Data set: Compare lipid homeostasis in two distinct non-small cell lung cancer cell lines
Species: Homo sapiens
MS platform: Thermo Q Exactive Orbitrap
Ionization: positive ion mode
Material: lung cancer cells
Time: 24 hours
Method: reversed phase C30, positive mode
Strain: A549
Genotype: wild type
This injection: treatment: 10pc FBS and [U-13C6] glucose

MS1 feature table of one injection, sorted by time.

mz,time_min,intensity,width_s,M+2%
777.720,31.40,2.7e5,182,-
539.312,31.40,2.6e5,59,-
831.773,31.40,2.3e5,10,-
720.512,31.40,2.1e5,14,-
727.689,31.41,3.2e5,5,-
690.641,31.41,2.4e5,16,-
938.699,31.41,2.3e5,31,-
732.546,31.41,2.0e5,10,-
548.929,31.41,1.9e5,10,-
519.405,31.43,2.6e5,28,-
817.722,31.43,2.2e5,31,-
1008.962,31.43,1.9e5,8,-
1312.193,31.46,3.2e5,16,-
905.698,31.46,2.5e5,13,-
820.713,31.46,2.2e5,24,-
815.779,31.46,2.2e5,16,-
339.345,31.47,5.8e5,226,-
1000.874,31.47,3.1e5,63,-
755.743,31.47,2.9e5,18,-
1041.928,31.47,2.3e5,14,-
519.907,31.47,2.2e5,9,-
433.330,31.47,2.0e5,34,-
694.497,31.47,1.9e5,9,-
966.915,31.49,3.3e5,66,-
622.632,31.49,3.2e5,39,-
715.633,31.49,2.8e5,16,-
724.730,31.49,2.6e5,30,-
1057.968,31.49,2.3e5,10,-
260.157,31.49,2.2e5,29,-
593.569,31.49,1.9e5,7,-
537.506,31.50,3.0e5,75,-
696.648,31.50,2.2e5,9,-
635.489,31.51,3.5e5,17,-
716.692,31.51,3.1e5,57,-
452.243,31.58,2.1e5,40,-
732.546,31.60,2.2e5,9,-
616.463,31.61,3.5e5,26,-
275.164,31.61,2.6e5,47,-
710.517,31.61,2.2e5,14,-
851.621,31.61,2.0e5,18,-
287.215,31.63,4.0e5,182,-
763.704,31.63,2.7e5,63,-
479.392,31.64,2.1e5,45,-
677.692,31.64,2.0e5,9,-
481.444,31.66,2.7e5,81,-
651.667,31.66,2.6e5,64,-
781.692,31.66,2.1e5,20,-
458.363,31.66,1.9e5,6,-
497.468,31.67,1.2e6,812,-
418.331,31.67,4.0e5,50,-
533.230,31.67,2.0e5,38,-
679.670,31.68,2.7e5,47,-
664.511,31.68,2.6e5,26,-
1057.968,31.68,2.5e5,10,-
1007.863,31.68,2.5e5,9,-
525.470,31.68,2.4e5,40,-
241.227,31.68,2.1e5,9,-
609.593,31.70,2.4e5,90,-
651.640,31.71,2.0e5,17,-
1015.921,31.73,4.3e5,27,-
996.916,31.73,3.3e5,8,-
905.699,31.73,2.0e5,15,-
415.332,31.74,2.2e5,13,-
384.274,31.74,2.2e5,17,-
371.101,31.74,2.0e5,11,-
727.644,31.75,2.0e5,14,-
726.689,31.77,7.7e5,95,-
770.716,31.77,2.7e5,21,-
548.427,31.78,3.1e5,19,-
673.529,31.78,2.2e5,76,-
1044.955,31.80,3.0e5,44,-
897.655,31.80,2.8e5,51,-
722.527,31.80,2.5e5,34,-
756.698,31.81,3.3e5,33,-
437.346,31.81,2.2e5,28,-
565.537,31.83,2.8e5,78,-
490.384,31.83,2.5e5,12,-
732.547,31.83,2.4e5,46,-
643.579,31.84,2.0e5,7,-
715.634,31.85,2.7e5,20,-
518.260,31.85,2.1e5,29,-
1016.924,31.85,2.0e5,4,-
329.159,31.87,1.0e6,595,-
404.236,31.87,4.9e5,6,-
962.736,31.87,3.1e5,26,-
690.641,31.87,2.1e5,48,-
795.708,31.88,2.9e5,64,-
254.081,31.88,2.3e5,14,-
461.194,31.88,2.2e5,23,-
554.348,31.88,2.2e5,11,-
548.929,31.90,2.6e5,16,-
789.612,31.90,2.6e5,47,-
279.093,31.91,5.2e5,259,-
672.613,31.91,3.8e5,36,-
273.097,31.91,2.1e5,98,-
711.640,31.92,4.4e5,26,-
696.647,31.92,2.5e5,21,-
859.685,31.92,2.2e5,47,-
788.610,31.94,5.1e5,143,-
405.227,31.94,3.1e5,57,-
